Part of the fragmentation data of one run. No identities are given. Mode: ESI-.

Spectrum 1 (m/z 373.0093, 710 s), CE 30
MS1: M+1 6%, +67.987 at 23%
(126.9997,100); (141.0154,71); (331.2665,32); (127.0360,4); (141.0522,3)
(209.0034,3); (199.2053,3); (199.2237,1); (99.0053,1); (82.9378,1)

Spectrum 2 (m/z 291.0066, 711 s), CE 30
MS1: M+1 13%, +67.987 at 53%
(126.9997,100); (141.0154,41); (232.9222,2); (141.0512,2); (127.0360,2)
(99.0050,2); (203.0088,2); (237.8218,1)

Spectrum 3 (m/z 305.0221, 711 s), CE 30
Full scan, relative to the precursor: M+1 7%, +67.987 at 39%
(141.0154,100); (141.0498,4); (99.0045,2)

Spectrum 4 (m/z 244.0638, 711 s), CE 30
(184.0422,100); (166.0314,9); (225.9996,2); (203.0123,2)

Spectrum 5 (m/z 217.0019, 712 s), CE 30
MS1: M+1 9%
(174.9911,100); (217.0019,73); (132.9799,4); (156.9423,3); (174.9543,1)

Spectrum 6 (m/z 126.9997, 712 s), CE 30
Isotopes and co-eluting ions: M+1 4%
(79.4154,100)

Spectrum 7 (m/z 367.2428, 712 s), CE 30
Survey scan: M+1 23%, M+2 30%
(202.9863,100); (217.0022,65); (174.9917,16); (92.8913,8); (212.9277,8)
(80.9022,8)

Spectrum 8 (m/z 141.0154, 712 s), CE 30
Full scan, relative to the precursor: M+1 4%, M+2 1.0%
(71.8605,100); (70.6437,99); (99.8101,85)

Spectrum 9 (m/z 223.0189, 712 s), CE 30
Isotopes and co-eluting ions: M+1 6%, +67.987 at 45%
(141.0154,100); (99.0048,5); (141.0495,3); (197.8607,2); (140.9895,1)

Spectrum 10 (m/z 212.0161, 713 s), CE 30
(148.1117,100); (146.0960,49); (141.0000,34); (92.0490,32); (136.0423,24)
(156.0109,19)

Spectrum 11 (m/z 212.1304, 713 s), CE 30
(148.1117,100); (146.0960,45); (140.9999,34); (92.0490,32); (136.0422,23)
(156.0110,20)

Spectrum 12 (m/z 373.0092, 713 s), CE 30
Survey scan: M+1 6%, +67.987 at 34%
(126.9997,100); (141.0154,67); (331.2663,20); (209.0030,5); (141.0513,5)
(99.0042,2); (127.0366,2); (223.0178,2)

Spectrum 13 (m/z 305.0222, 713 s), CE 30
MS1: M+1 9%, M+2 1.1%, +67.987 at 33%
(141.0154,100); (141.0503,5); (99.0047,3)

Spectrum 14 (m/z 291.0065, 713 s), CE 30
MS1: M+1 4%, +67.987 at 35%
(126.9997,100); (141.0154,44); (232.9237,4); (141.0506,4); (127.0362,2)
(201.1742,2); (280.7047,1); (275.7376,1)

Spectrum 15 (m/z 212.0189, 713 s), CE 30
(148.1116,100); (146.0958,48); (140.9998,33); (92.0490,33); (156.0111,25)
(136.0423,23); (134.0262,5)

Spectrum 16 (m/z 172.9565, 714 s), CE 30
(154.9458,100); (172.9565,20); (127.1114,2); (76.9685,2); (154.9758,1)

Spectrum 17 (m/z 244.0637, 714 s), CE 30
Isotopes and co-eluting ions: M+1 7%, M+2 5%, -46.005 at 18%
(184.0421,100); (166.0316,8); (203.0081,3); (223.1184,2)

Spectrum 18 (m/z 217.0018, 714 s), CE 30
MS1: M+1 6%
(174.9911,100); (217.0019,74); (132.9803,5); (197.1773,4); (156.9423,4)

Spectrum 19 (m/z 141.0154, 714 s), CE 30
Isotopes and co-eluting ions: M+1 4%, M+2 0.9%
(85.7107,100); (116.3025,93); (121.1048,90); (120.1788,83); (137.5711,83)

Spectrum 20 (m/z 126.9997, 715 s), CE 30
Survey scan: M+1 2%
(71.7307,100); (70.7337,97); (106.2461,88)

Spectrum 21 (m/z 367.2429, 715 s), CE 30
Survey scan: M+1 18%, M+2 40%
(202.9865,100); (217.0019,87); (174.9909,22); (201.1854,14); (201.1663,13)
(341.1034,11); (203.8122,10); (134.0794,10); (365.2909,9); (285.0591,9)

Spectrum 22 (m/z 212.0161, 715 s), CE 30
(148.1117,100); (146.0960,45); (141.0000,33); (92.0490,31); (156.0110,20)
(136.0422,19); (134.0267,5)

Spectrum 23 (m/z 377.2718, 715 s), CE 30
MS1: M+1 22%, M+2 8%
(200.8185,100); (170.5309,61); (88.8638,60)

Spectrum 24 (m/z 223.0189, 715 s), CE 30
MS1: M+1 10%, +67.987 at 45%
(141.0154,100); (99.0050,4); (141.0517,3); (197.8583,2)

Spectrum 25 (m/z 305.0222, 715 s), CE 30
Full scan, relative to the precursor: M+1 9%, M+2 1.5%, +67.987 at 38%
(141.0154,100); (141.0513,3); (99.0048,3)

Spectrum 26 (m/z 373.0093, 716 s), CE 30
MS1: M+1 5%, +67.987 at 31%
(126.9998,100); (141.0155,67); (331.2672,21); (209.0039,4); (141.0519,3)
(127.0361,2); (201.0782,2); (282.2158,2)

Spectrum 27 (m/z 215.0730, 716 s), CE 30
(215.0726,100); (154.9459,48); (149.1153,12); (172.9563,8); (147.0995,7)
(196.9932,6); (93.0526,2); (92.0488,1); (142.9953,1); (138.0368,1)

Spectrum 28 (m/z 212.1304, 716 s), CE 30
(148.1116,100); (146.0961,47); (141.0000,35); (92.0490,32); (136.0423,25)
(156.0111,22); (134.0266,5)

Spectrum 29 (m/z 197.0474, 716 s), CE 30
(115.0747,100); (115.0390,41); (154.9464,39); (176.9280,22); (139.0058,20)
(112.0868,13)

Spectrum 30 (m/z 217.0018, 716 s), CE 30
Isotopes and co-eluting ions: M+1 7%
(174.9911,100); (217.0019,75); (132.9799,6); (197.1888,3); (156.9422,3)

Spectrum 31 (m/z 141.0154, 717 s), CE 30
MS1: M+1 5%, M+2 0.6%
(124.0557,100); (72.7240,91)

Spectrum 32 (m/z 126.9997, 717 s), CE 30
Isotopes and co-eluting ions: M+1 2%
(119.7577,100); (85.7006,98)

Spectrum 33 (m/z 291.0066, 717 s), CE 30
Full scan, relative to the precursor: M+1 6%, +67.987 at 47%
(126.9997,100); (141.0154,43); (232.9241,6); (127.0361,3); (203.0118,2)
(141.0528,2); (194.9735,1); (84.9891,1); (188.2115,1)

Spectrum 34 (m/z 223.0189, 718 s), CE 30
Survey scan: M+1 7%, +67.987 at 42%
(141.0154,100); (99.0050,4); (141.0512,3); (198.0797,2)

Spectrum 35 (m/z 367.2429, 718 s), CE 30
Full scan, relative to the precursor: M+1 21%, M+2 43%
(202.9863,100); (217.0017,64); (174.9909,18); (203.0229,11); (262.1518,9)
(149.0357,8)

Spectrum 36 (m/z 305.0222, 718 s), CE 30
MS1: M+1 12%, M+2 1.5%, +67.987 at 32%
(141.0154,100); (141.0515,3); (99.0049,2); (197.8692,2)

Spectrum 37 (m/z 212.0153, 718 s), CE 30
(148.1117,100); (146.0961,47); (141.0000,33); (92.0491,32); (136.0421,26)
(156.0109,24)

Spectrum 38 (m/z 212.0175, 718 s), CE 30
(148.1117,100); (146.0961,46); (141.0000,33); (92.0490,30); (136.0424,23)
(156.0112,23)

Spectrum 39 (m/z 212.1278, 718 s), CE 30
(148.1117,100); (146.0960,49); (92.0491,34); (141.0000,31); (156.0110,23)
(136.0423,22); (134.0265,5)

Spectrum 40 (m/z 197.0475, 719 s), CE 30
(115.0750,100); (154.9456,47); (176.9276,45); (115.0388,26); (139.0056,17)
(129.0533,15); (178.9262,13); (94.9786,12); (78.9204,11); (71.8930,11)

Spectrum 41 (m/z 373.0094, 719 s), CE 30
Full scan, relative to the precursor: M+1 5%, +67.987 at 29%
(126.9997,100); (141.0154,69); (331.2668,22); (141.0521,3); (200.2267,3)
(200.2453,3); (209.0045,2); (200.9167,2); (257.0468,2); (99.0044,2)

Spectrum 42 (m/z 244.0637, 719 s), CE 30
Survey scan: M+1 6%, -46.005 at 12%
(184.0423,100); (166.0316,11); (203.0081,3); (242.1718,2); (73.9354,2)

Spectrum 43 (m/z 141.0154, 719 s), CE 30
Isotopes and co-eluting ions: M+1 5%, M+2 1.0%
(70.6386,100); (70.6315,94); (76.8868,92); (104.8257,92); (71.1468,91)

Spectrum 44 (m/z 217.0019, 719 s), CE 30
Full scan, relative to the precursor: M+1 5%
(174.9911,100); (217.0019,78); (132.9804,5); (156.9422,4); (197.1900,3)

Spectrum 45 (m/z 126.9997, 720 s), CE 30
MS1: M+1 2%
(104.4042,100); (71.3349,92)

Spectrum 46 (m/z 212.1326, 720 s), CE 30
(148.1117,100); (146.0961,47); (141.0001,34); (92.0491,29); (136.0422,24)
(156.0111,20); (134.0267,5)

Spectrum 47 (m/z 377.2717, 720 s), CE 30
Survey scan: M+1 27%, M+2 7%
(198.9728,100); (198.9541,73); (212.9171,51); (153.1963,48); (132.0094,42)

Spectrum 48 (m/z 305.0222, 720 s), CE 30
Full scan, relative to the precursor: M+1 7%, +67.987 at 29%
(141.0154,100); (99.0049,3); (141.0512,3)

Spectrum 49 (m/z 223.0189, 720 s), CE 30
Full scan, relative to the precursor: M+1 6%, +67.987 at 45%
(141.0154,100); (141.0510,4); (99.0049,4); (198.0861,2)

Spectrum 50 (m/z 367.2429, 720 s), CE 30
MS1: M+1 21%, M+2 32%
(202.9858,100); (217.0010,65); (174.9910,16); (203.0072,13); (192.9884,10)

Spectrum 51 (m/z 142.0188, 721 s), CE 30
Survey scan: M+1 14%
(142.0396,100)

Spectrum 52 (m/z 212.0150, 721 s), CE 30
(148.1117,100); (146.0960,48); (141.0001,30); (92.0490,30); (156.0112,21)
(136.0423,21); (134.0267,7)

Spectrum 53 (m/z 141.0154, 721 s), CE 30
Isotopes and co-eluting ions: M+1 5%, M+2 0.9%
(105.5870,100); (84.0526,97); (80.3282,91)

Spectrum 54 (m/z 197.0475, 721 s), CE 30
(115.0748,100); (115.0389,46); (176.9282,24); (154.9460,21); (139.0061,16)
(70.9441,9)

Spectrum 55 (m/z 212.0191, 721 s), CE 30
(148.1117,100); (146.0960,44); (92.0491,32); (141.0000,32); (136.0422,23)
(156.0109,21); (134.0263,8)

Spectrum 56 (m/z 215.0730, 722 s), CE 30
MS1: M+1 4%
(215.0725,100); (154.9459,40); (149.1154,12); (172.9572,8); (196.9932,5)
(147.0994,4); (138.0376,1); (93.0522,1); (158.0063,1); (143.9989,1)

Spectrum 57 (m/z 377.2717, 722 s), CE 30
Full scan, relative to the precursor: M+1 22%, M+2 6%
(304.2089,100); (130.9499,81); (363.2928,71); (212.8801,64); (202.2197,60)
(132.1201,58)

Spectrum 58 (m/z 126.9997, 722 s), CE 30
(126.9037,100)

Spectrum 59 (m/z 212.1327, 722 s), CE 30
(148.1116,100); (146.0960,51); (92.0489,36); (140.9999,31); (156.0111,24)
(136.0423,24); (212.1336,8); (134.0269,7)

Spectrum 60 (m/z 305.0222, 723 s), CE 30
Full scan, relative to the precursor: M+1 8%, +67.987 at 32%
(141.0154,100); (141.0518,3); (99.0047,2)

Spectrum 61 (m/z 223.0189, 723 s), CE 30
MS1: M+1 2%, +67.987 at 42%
(141.0154,100); (99.0050,5); (141.0510,3); (198.0977,1)

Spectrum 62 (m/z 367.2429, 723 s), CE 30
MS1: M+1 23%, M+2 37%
(202.9859,100); (217.0017,75); (174.9913,25); (288.2335,15); (262.2858,15)

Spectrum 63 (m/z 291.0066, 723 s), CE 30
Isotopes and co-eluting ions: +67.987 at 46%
(126.9997,100); (141.0154,43); (127.0361,3); (201.1655,2); (141.0529,2)
(85.0843,2); (95.9967,1)

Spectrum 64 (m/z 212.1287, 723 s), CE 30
(148.1117,100); (146.0961,46); (141.0001,33); (92.0489,31); (136.0422,24)
(156.0110,21); (134.0268,5)

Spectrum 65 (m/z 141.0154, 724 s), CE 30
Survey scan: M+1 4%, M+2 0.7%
(80.0867,100); (90.0879,93)

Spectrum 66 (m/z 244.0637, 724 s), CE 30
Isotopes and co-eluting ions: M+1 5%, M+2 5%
(184.0422,100); (166.0321,11); (186.6953,3); (76.9691,3); (146.5947,3)

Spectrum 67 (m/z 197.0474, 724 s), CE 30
(115.0752,100); (115.0385,42); (154.9464,20); (176.9276,15); (124.9505,12)
(129.0543,12); (113.0484,11)

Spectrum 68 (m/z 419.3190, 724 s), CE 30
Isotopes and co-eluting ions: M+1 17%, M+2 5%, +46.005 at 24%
(201.0767,100); (337.2350,79); (378.2962,68); (255.2315,68); (276.9403,67)
(358.8898,65); (122.1528,57); (304.2135,57); (199.9240,52)

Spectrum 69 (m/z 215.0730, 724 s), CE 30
(215.0726,100); (154.9458,39); (149.1156,10); (172.9567,7); (196.9933,5)
(147.0988,4); (143.9989,1); (142.9957,1); (93.0520,1); (159.0105,1)

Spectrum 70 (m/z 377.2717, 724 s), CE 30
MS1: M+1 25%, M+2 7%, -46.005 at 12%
(201.0040,100); (201.0218,99); (78.4898,82); (213.3361,74); (97.2185,67)
(129.5412,66); (105.6628,59)

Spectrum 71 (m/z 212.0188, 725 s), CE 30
(148.1117,100); (146.0960,45); (141.0000,32); (92.0490,30); (156.0112,26)
(136.0421,21); (134.0263,6)

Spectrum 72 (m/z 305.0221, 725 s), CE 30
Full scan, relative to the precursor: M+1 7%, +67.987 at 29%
(141.0154,100); (141.0519,3); (99.0046,2)

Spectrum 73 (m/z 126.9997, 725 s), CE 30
(99.2281,100)

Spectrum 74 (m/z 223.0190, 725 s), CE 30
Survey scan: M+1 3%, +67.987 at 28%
(141.0154,100); (99.0049,5); (198.0849,3); (141.0523,3)

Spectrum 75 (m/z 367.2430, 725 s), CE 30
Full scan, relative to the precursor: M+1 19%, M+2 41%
(202.9865,100); (217.0024,86); (163.9872,24); (174.9918,22); (94.8995,19)
(92.0425,17)

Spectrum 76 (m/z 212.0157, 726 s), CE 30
(148.1117,100); (146.0961,49); (141.0001,34); (92.0490,30); (136.0421,25)
(156.0110,23); (134.0267,5)

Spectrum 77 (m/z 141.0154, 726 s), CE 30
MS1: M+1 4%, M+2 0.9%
(117.6689,100); (98.5798,98); (95.6061,95)

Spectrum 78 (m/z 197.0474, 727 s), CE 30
(115.0750,100); (115.0387,50); (154.9463,36); (139.0052,29); (129.0545,11)

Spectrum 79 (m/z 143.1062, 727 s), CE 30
(143.1063,100); (95.1563,7); (137.0963,6)

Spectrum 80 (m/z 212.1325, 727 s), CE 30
(148.1116,100); (146.0959,48); (92.0490,37); (140.9998,33); (136.0423,24)
(156.0110,23); (134.0267,6)

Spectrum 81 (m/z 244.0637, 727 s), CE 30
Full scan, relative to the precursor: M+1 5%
(184.0420,100); (166.0314,12); (203.0314,3); (124.9438,2)

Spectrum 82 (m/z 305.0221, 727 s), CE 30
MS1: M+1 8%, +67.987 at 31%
(141.0154,100); (141.0501,4); (197.1893,2); (99.0045,2)

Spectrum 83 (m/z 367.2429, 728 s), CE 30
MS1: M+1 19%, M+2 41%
(202.9856,100); (217.0017,34); (109.8427,16); (184.9119,16); (181.8193,14)

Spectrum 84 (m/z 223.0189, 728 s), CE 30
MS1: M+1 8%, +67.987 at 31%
(141.0154,100); (99.0047,4); (141.0512,3)

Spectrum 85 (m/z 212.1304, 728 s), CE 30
(148.1117,100); (146.0960,52); (141.0000,40); (92.0490,33); (136.0423,25)
(156.0109,25); (134.0267,7)

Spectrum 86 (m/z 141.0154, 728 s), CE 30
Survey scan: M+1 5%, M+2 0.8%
(96.7310,100); (97.2707,98); (73.2355,95)

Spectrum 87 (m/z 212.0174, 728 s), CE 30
(148.1116,100); (146.0960,48); (92.0491,32); (141.0000,30); (136.0420,26)
(156.0113,20)

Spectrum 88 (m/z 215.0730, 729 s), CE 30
(215.0726,100); (154.9460,39); (149.1150,12); (147.0999,5); (172.9570,5)
(196.9920,4); (93.0521,3); (138.0373,1); (142.9962,1); (92.0491,1)

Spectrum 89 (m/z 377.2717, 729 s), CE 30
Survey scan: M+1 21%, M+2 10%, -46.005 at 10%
(199.9501,100); (273.9299,67); (366.3060,55); (120.8586,54); (199.9683,54)
(195.9786,54); (73.9027,51)

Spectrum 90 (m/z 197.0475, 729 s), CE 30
(115.0748,100); (115.0386,38); (154.9461,21); (139.0058,18); (129.0910,12)
(94.9788,11); (176.9282,10)

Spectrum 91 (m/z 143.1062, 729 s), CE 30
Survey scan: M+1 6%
(143.1063,100); (143.0237,23)

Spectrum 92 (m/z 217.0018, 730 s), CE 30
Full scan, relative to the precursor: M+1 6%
(174.9910,100); (217.0018,78); (132.9801,5); (156.9421,4); (116.9383,3)
(135.0439,1); (196.9930,1)

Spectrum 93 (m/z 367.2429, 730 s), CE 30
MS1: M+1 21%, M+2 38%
(202.9875,100); (198.9807,48); (217.0022,32); (164.1004,20); (304.7285,15)

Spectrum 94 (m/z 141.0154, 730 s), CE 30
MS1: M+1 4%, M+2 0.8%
(95.5500,100); (82.2711,87); (120.0092,82); (78.8356,74)

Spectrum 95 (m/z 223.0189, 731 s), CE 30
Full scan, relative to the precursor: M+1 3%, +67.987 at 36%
(141.0154,100); (99.0051,2); (141.0523,1)

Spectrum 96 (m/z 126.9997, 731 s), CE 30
(86.0231,100); (74.6547,94)

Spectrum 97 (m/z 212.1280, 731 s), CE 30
(148.1117,100); (146.0960,47); (141.0001,36); (92.0490,33); (136.0422,23)
(156.0109,21); (134.0265,5)

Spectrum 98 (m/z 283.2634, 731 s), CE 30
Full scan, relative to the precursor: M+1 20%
(283.2632,100); (118.9683,2)

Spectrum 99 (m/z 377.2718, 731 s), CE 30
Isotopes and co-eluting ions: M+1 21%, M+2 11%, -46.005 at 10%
(260.4447,100); (102.9553,93); (93.5878,91); (170.1275,82); (90.2520,81)
(74.8597,81); (201.0944,79); (88.7469,75)

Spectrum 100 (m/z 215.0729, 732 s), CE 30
(215.0727,100); (154.9458,32); (149.1155,11); (172.9570,6); (147.0996,6)
(196.9929,3); (93.0522,1); (143.9998,1); (138.0380,1); (92.0488,1)

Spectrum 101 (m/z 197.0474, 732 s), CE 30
(115.0747,100); (115.0386,42); (139.0054,39); (154.9459,12); (182.0040,9)
(94.9788,9); (178.0719,8); (123.9711,8)

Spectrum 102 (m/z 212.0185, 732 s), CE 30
(148.1117,100); (146.0960,43); (141.0000,33); (92.0491,27); (156.0109,25)
(136.0422,23); (134.0266,5)

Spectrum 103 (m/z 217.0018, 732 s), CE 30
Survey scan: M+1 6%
(174.9911,100); (217.0018,73); (156.9421,5); (132.9801,4); (135.0437,2)
(116.9383,2); (196.9932,2); (154.9454,1)

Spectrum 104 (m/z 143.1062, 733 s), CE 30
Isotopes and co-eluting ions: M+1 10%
(143.1064,100); (81.1563,5); (120.7315,5); (141.4622,5); (92.6772,5)
(80.2191,5); (117.5099,5); (83.1436,4); (120.2261,4); (70.8821,4)

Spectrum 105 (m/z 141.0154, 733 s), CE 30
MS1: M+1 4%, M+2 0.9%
(111.2080,100); (137.6145,82); (101.6424,78)

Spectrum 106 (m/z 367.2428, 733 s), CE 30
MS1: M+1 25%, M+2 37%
(202.9868,100); (197.1982,87); (197.1760,49); (217.0020,35); (143.9428,27)
(304.2194,26); (358.9655,22)

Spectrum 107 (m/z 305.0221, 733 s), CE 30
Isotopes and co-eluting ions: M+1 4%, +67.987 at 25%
(141.0154,100); (141.0524,3); (99.0048,1); (211.9281,1)

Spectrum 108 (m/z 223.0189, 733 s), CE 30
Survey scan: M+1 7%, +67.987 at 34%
(141.0154,100); (99.0048,3); (141.0515,3)

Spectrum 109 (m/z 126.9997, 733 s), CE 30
(94.2115,100); (73.0475,97); (84.2841,90)

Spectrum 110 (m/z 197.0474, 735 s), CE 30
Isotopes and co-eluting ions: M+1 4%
(115.0750,100); (139.0052,50); (115.0383,42); (154.9456,14); (97.9438,8)

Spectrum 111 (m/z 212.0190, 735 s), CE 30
(148.1117,100); (146.0960,48); (92.0490,34); (141.0001,31); (136.0421,25)
(156.0111,23); (134.0266,7)

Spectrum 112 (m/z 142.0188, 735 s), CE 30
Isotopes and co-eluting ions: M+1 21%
(112.8471,100)

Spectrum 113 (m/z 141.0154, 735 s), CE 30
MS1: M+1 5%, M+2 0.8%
(80.8335,100); (80.1121,96); (112.9631,92)

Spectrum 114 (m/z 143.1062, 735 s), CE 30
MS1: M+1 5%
(143.1062,100); (137.4629,5); (115.2479,5); (105.6678,5); (71.2268,4)
(90.8891,4)

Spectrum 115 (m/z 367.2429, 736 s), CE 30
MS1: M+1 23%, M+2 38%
(197.1906,100); (202.9859,36); (217.0016,26); (218.8802,19); (244.2798,18)
(163.0785,17); (145.8242,16); (102.0958,13)

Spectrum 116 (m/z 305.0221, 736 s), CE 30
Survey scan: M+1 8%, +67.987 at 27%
(141.0154,100); (141.0520,3); (99.0049,3); (211.9284,2)

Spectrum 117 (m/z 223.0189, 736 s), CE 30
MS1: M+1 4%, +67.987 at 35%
(141.0154,100); (141.0518,2); (99.0049,2)

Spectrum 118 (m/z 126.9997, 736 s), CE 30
(94.0916,100); (104.2335,97)

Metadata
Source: Homo sapiens
Instrument: Thermo Q Exactive Plus Orbitrap
Time: time point 19
Material: jejunum lumen supernatant
Method: CSH, negative mode
Sample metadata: factor: Time point 19
Study: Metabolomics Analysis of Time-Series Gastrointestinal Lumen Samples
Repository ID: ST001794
